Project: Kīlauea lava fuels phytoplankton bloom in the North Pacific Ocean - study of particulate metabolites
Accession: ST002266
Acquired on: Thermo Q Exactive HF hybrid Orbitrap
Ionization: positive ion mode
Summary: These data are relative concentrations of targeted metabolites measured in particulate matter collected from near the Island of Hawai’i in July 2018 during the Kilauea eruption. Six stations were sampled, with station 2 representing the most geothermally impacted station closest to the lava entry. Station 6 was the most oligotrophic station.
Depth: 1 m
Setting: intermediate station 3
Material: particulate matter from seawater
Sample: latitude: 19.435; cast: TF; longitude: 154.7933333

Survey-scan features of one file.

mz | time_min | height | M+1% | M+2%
102.5328 | 9.23 | 3.7e5 | - | -
208.0989 | 9.23 | 1.1e5 | - | -
102.0917 | 9.23 | 7.1e4 | - | -
415.1906 | 9.23 | 3.5e4 | - | -
288.2534 | 9.24 | 6.2e4 | - | -
141.9832 | 9.24 | 4.3e4 | - | -
197.0202 | 9.24 | 6.2e4 | - | -
183.9883 | 9.25 | 5.0e4 | - | -
321.2425 | 9.25 | 4.6e4 | - | -
147.0078 | 9.25 | 3.6e4 | - | -
103.0323 | 9.26 | 1.8e5 | - | -
283.1329 | 9.26 | 6.7e4 | - | -
156.9906 | 9.26 | 1.7e5 | - | -
221.1325 | 9.26 | 4.6e4 | - | -
265.1224 | 9.26 | 3.7e4 | - | -
102.0410 | 9.27 | 8.5e4 | - | -
144.9950 | 9.27 | 3.7e4 | - | -
122.5385 | 9.27 | 4.3e4 | - | -
122.5571 | 9.27 | 4.2e4 | - | -
111.0206 | 9.28 | 4.5e5 | - | -
102.0275 | 9.28 | 8.0e4 | - | -
92.5228 | 9.28 | 4.4e4 | - | -
141.9835 | 9.28 | 4.0e4 | - | -
144.9697 | 9.28 | 3.8e4 | - | -
156.9907 | 9.30 | 1.7e5 | - | -
111.5218 | 9.30 | 3.9e4 | - | -
244.2636 | 9.31 | 8.9e4 | - | -
415.2117 | 9.31 | 7.5e4 | 32 | -
125.0381 | 9.31 | 1.6e5 | - | -
165.9830 | 9.31 | 1.0e5 | - | -
135.0966 | 9.31 | 4.2e4 | - | -
111.5213 | 9.33 | 4.4e4 | - | -
160.0305 | 9.33 | 4.8e4 | - | -
254.2480 | 9.36 | 8.4e4 | - | -
321.2426 | 9.36 | 8.4e4 | 25 | -
222.5927 | 9.36 | 5.9e4 | - | -
200.2373 | 9.36 | 4.9e4 | - | -
304.6905 | 9.36 | 4.0e4 | - | -
227.2007 | 9.37 | 4.2e4 | - | -
188.5635 | 9.37 | 1.6e5 | - | -
